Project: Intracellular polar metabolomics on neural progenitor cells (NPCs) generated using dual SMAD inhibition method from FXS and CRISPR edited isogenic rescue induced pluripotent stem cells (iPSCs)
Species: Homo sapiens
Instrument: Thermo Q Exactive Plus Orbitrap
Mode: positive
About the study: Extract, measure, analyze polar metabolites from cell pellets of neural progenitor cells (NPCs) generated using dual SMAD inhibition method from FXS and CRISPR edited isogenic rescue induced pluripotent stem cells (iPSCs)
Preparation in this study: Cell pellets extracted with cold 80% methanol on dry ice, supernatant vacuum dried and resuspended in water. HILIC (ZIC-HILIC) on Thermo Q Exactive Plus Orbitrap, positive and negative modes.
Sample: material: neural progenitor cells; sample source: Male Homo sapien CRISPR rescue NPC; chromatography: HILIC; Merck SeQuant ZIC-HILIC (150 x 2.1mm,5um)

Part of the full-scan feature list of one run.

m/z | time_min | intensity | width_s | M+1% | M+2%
206.025 | 4.22 | 1.4e6 | 112 | - | -
141.102 | 4.24 | 6.7e5 | 120 | - | -
122.081 | 4.26 | 8.2e6 | 24 | - | -
74.097 | 4.26 | 3.0e6 | 20 | - | -
125.071 | 4.26 | 2.5e6 | 19 | - | -
126.055 | 4.26 | 1.4e6 | 32 | - | -
140.118 | 4.26 | 8.8e5 | 113 | - | -
127.123 | 4.29 | 3.0e6 | 152 | - | -
198.079 | 4.31 | 6.5e5 | 141 | - | -
118.086 | 4.34 | 1.8e7 | 128 | - | -
166.097 | 4.36 | 6.3e5 | 168 | - | -
220.118 | 4.45 | 1.0e8 | 21 | 10 | 1
90.055 | 4.45 | 1.2e6 | 23 | - | -
258.073 | 4.45 | 7.0e5 | 21 | 12 | -
242.099 | 4.48 | 1.2e7 | 20 | 10 | -
130.159 | 4.48 | 1.1e6 | 126 | - | -
111.092 | 4.48 | 8.3e5 | 46 | - | -
184.097 | 4.50 | 1.7e6 | 21 | 11 | -
202.107 | 4.53 | 6.5e6 | 24 | 10 | 1
245.095 | 4.53 | 6.7e5 | 20 | 18 | -
114.066 | 4.55 | 9.0e5 | 33 | - | -
140.118 | 4.60 | 1.1e6 | 24 | - | -
115.087 | 4.60 | 9.7e5 | 82 | 7 | -
124.087 | 4.62 | 3.8e6 | 142 | 8 | -
125.071 | 4.62 | 2.4e6 | 36 | - | -
113.107 | 4.62 | 2.1e6 | 16 | - | -
126.055 | 4.62 | 1.4e6 | 23 | - | -
120.081 | 4.65 | 7.0e5 | 4 | - | -
88.076 | 4.69 | 5.3e6 | 30 | - | -
218.138 | 4.72 | 2.3e6 | 19 | 11 | -
88.076 | 4.79 | 6.0e6 | 6 | - | -
121.084 | 4.79 | 1.1e6 | 7 | 5 | -
103.054 | 4.81 | 9.6e5 | 14 | 9 | -
115.087 | 4.81 | 9.1e5 | 17 | - | -
166.086 | 4.84 | 1.4e7 | 13 | 10 | -
120.081 | 4.84 | 1.4e7 | 14 | 9 | -
113.107 | 4.84 | 2.4e6 | 10 | - | -
138.102 | 4.84 | 1.3e6 | 64 | - | -
111.092 | 4.84 | 8.8e5 | 46 | - | -
74.097 | 4.86 | 4.0e6 | 36 | - | -
234.077 | 4.86 | 1.3e6 | 143 | - | -
87.092 | 4.86 | 7.3e5 | 22 | - | -
88.076 | 4.88 | 7.6e6 | 6 | 5 | -
140.118 | 4.91 | 1.1e6 | 27 | - | -
74.097 | 4.93 | 4.4e6 | 9 | - | -
113.107 | 4.93 | 2.4e6 | 7 | - | -
88.076 | 4.96 | 8.4e6 | 22 | 5 | -
138.102 | 4.96 | 1.3e6 | 6 | - | -
126.055 | 5.03 | 1.5e6 | 40 | - | -
137.046 | 5.10 | 1.3e6 | 16 | 7 | -
113.107 | 5.12 | 2.7e6 | 34 | 7 | -
112.051 | 5.12 | 1.7e6 | 17 | 5 | -
144.982 | 5.12 | 8.7e5 | 183 | 5 | -
126.103 | 5.12 | 6.4e5 | 11 | - | -
72.081 | 5.15 | 1.2e6 | 79 | - | -
129.102 | 5.15 | 8.2e5 | 113 | - | -
140.118 | 5.24 | 1.2e6 | 6 | 10 | -
87.092 | 5.24 | 7.9e5 | 27 | - | -
105.102 | 5.27 | 5.3e6 | 179 | - | -
171.113 | 5.27 | 3.2e6 | 189 | 10 | -
125.071 | 5.27 | 2.3e6 | 31 | - | -
138.102 | 5.27 | 1.6e6 | 19 | - | -
95.061 | 5.27 | 1.1e6 | 105 | - | -
122.081 | 5.29 | 9.0e6 | 46 | - | -
104.118 | 5.29 | 1.2e6 | 47 | 6 | -
126.103 | 5.29 | 7.9e5 | 20 | - | -
132.102 | 5.34 | 1.3e7 | 14 | 7 | -
86.097 | 5.34 | 6.4e6 | 10 | 6 | -
104.071 | 5.34 | 1.5e6 | 37 | - | -
118.086 | 5.36 | 2.3e7 | 60 | - | -
250.051 | 5.39 | 2.3e6 | 13 | 8 | 7
156.042 | 5.39 | 1.3e6 | 86 | - | -
360.179 | 5.43 | 3.9e6 | 31 | - | -
104.107 | 5.46 | 4.4e6 | 17 | - | -
123.055 | 5.46 | 4.2e6 | 16 | - | -
198.087 | 5.46 | 1.2e6 | 17 | - | -
975.382 | 5.51 | 1.3e6 | 24 | - | -
753.256 | 5.51 | 1.2e6 | 24 | 27 | 21
204.123 | 5.53 | 2.0e7 | 16 | 11 | -
515.160 | 5.53 | 4.6e6 | 23 | 15 | 16
174.149 | 5.53 | 1.3e6 | 14 | - | -
219.097 | 5.53 | 6.6e5 | 18 | - | -
239.093 | 5.55 | 5.8e6 | 18 | - | -
477.168 | 5.55 | 7.9e5 | 18 | - | -
99.091 | 5.55 | 6.7e5 | 10 | - | -
315.017 | 5.55 | 6.2e5 | 14 | - | -
239.106 | 5.60 | 8.5e8 | 18 | 8 | 5
953.400 | 5.60 | 1.1e6 | 17 | 60 | -
132.102 | 5.62 | 8.7e6 | 8 | - | -
715.302 | 5.62 | 5.5e6 | 16 | 31 | 17
450.193 | 5.62 | 1.9e6 | 27 | - | -
152.037 | 5.62 | 6.3e5 | 14 | - | -
477.204 | 5.65 | 1.4e8 | 17 | 19 | 7
86.097 | 5.65 | 6.2e6 | 10 | - | -
284.163 | 5.65 | 5.9e6 | 25 | - | -
240.104 | 5.65 | 4.3e6 | 18 | - | -
88.076 | 5.65 | 2.4e6 | 8 | - | -
370.200 | 5.65 | 1.4e6 | 14 | 18 | -
239.089 | 5.67 | 2.4e6 | 18 | - | -
239.066 | 5.67 | 1.2e6 | 7 | - | -
239.140 | 5.67 | 1.1e6 | 10 | - | -
285.167 | 5.72 | 6.9e5 | 25 | - | -
737.284 | 5.74 | 4.5e6 | 27 | 29 | 17
168.069 | 5.74 | 2.7e6 | 6 | - | -
297.158 | 5.74 | 8.9e5 | 27 | - | -
206.025 | 5.74 | 8.0e5 | 24 | - | -
976.384 | 5.74 | 7.1e5 | 23 | 49 | -
198.079 | 5.74 | 6.5e5 | 34 | - | -
118.086 | 5.76 | 3.4e7 | 89 | 5 | -
277.061 | 5.76 | 1.6e7 | 16 | 8 | 9
499.186 | 5.76 | 5.4e6 | 30 | 19 | -
150.058 | 5.76 | 5.3e6 | 8 | 8 | 4
133.032 | 5.76 | 2.4e6 | 13 | - | -
104.053 | 5.76 | 7.8e5 | 13 | - | -
388.156 | 5.76 | 6.4e5 | 10 | - | -
343.200 | 5.81 | 5.2e6 | 33 | 13 | 5
342.216 | 5.81 | 1.5e6 | 14 | - | -
327.205 | 5.81 | 6.3e5 | 18 | - | -
261.087 | 5.84 | 7.6e6 | 37 | 9 | 4
131.118 | 5.84 | 2.2e6 | 31 | - | -
188.070 | 5.84 | 1.4e6 | 16 | 14 | -
205.097 | 5.84 | 9.4e5 | 16 | - | -
113.107 | 5.86 | 2.9e6 | 21 | - | -
138.103 | 5.86 | 1.9e6 | 10 | - | -
130.159 | 5.86 | 1.7e6 | 61 | - | -
156.042 | 5.86 | 1.4e6 | 73 | - | -
114.066 | 5.86 | 9.5e5 | 13 | - | -
88.076 | 5.93 | 7.4e6 | 13 | - | -
250.051 | 5.93 | 2.6e6 | 26 | 10 | 8
74.097 | 5.95 | 6.1e6 | 63 | - | -
131.118 | 5.95 | 2.7e6 | 7 | 8 | -
147.113 | 5.95 | 1.7e6 | 24 | - | -
139.050 | 5.98 | 1.2e6 | 14 | 7 | -
126.103 | 5.98 | 1.1e6 | 20 | - | -
123.055 | 6.03 | 4.2e6 | 27 | - | -
123.040 | 6.07 | 1.4e6 | 29 | - | -
112.051 | 6.07 | 6.6e5 | 16 | - | -
123.040 | 6.19 | 1.6e6 | 7 | 6 | -
115.123 | 6.19 | 9.7e5 | 59 | - | -
162.112 | 6.22 | 1.3e6 | 19 | 7 | -
124.087 | 6.31 | 3.4e6 | 50 | - | -
131.118 | 6.31 | 1.9e6 | 17 | - | -
126.055 | 6.31 | 1.4e6 | 26 | 9 | -
126.103 | 6.31 | 1.2e6 | 13 | - | -
111.092 | 6.31 | 1.1e6 | 96 | - | -
74.097 | 6.34 | 6.6e6 | 23 | - | -
113.107 | 6.34 | 3.3e6 | 22 | - | -
224.128 | 6.34 | 2.0e6 | 112 | 14 | -
95.061 | 6.34 | 1.2e6 | 76 | - | -
141.102 | 6.34 | 1.0e6 | 40 | - | -
144.982 | 6.34 | 9.1e5 | 56 | - | -
115.087 | 6.36 | 1.5e6 | 50 | - | -
194.117 | 6.36 | 1.4e6 | 110 | - | -
139.123 | 6.36 | 8.7e5 | 109 | - | -
189.123 | 6.38 | 1.7e6 | 14 | 9 | -
127.050 | 6.38 | 8.8e5 | 14 | - | -
122.081 | 6.41 | 9.0e6 | 49 | - | -
105.102 | 6.41 | 7.9e6 | 50 | - | -
123.040 | 6.41 | 1.7e6 | 17 | 11 | -
72.081 | 6.43 | 6.0e6 | 9 | 5 | -
87.092 | 6.43 | 1.3e6 | 39 | - | -
88.076 | 6.50 | 8.9e6 | 10 | - | -
116.071 | 6.53 | 2.5e7 | 4 | - | -
138.102 | 6.53 | 4.0e6 | 44 | - | -
113.107 | 6.53 | 3.3e6 | 11 | - | -
140.118 | 6.53 | 2.0e6 | 67 | - | -
129.102 | 6.53 | 1.6e6 | 83 | - | -
87.092 | 6.53 | 1.5e6 | 23 | - | -
126.055 | 6.53 | 1.4e6 | 33 | - | -
126.103 | 6.53 | 1.4e6 | 24 | - | -
127.087 | 6.53 | 1.2e6 | 77 | - | -
141.102 | 6.53 | 1.1e6 | 37 | 10 | -
154.134 | 6.53 | 6.6e5 | 100 | - | -
70.066 | 6.60 | 1.6e7 | 6 | - | -
104.118 | 6.60 | 2.3e6 | 49 | - | -
116.071 | 6.62 | 3.3e8 | 6 | - | -
113.108 | 6.69 | 4.1e6 | 20 | - | -
90.092 | 6.69 | 3.3e6 | 9 | 4 | -
145.133 | 6.69 | 8.0e5 | 90 | - | -
102.092 | 6.69 | 7.5e5 | 23 | - | -
80.050 | 6.69 | 6.7e5 | 9 | - | -
116.071 | 6.72 | 4.1e8 | 10 | 0 | -
70.066 | 6.72 | 2.8e7 | 10 | 7 | -
117.074 | 6.72 | 2.3e7 | 10 | 3 | 1
234.077 | 6.72 | 2.4e6 | 23 | - | -
104.118 | 6.72 | 1.9e6 | 6 | - | -
157.097 | 6.72 | 1.0e6 | 17 | 13 | -
368.166 | 6.72 | 7.7e5 | 10 | 26 | -
198.089 | 6.74 | 2.0e6 | 13 | 7 | -
116.067 | 6.77 | 3.0e6 | 13 | - | -
136.076 | 6.77 | 1.7e6 | 9 | 7 | -
165.054 | 6.77 | 1.4e6 | 14 | - | -
182.081 | 6.79 | 4.4e6 | 14 | 12 | -
104.118 | 6.79 | 2.2e6 | 7 | - | -
203.175 | 6.79 | 7.4e5 | 103 | 13 | -
180.102 | 6.79 | 6.4e5 | 17 | 20 | -
123.044 | 6.84 | 6.8e5 | 14 | - | -
118.123 | 6.88 | 1.7e6 | 14 | 9 | -
126.103 | 6.88 | 1.1e6 | 7 | - | -
240.095 | 6.91 | 3.7e6 | 20 | 9 | -
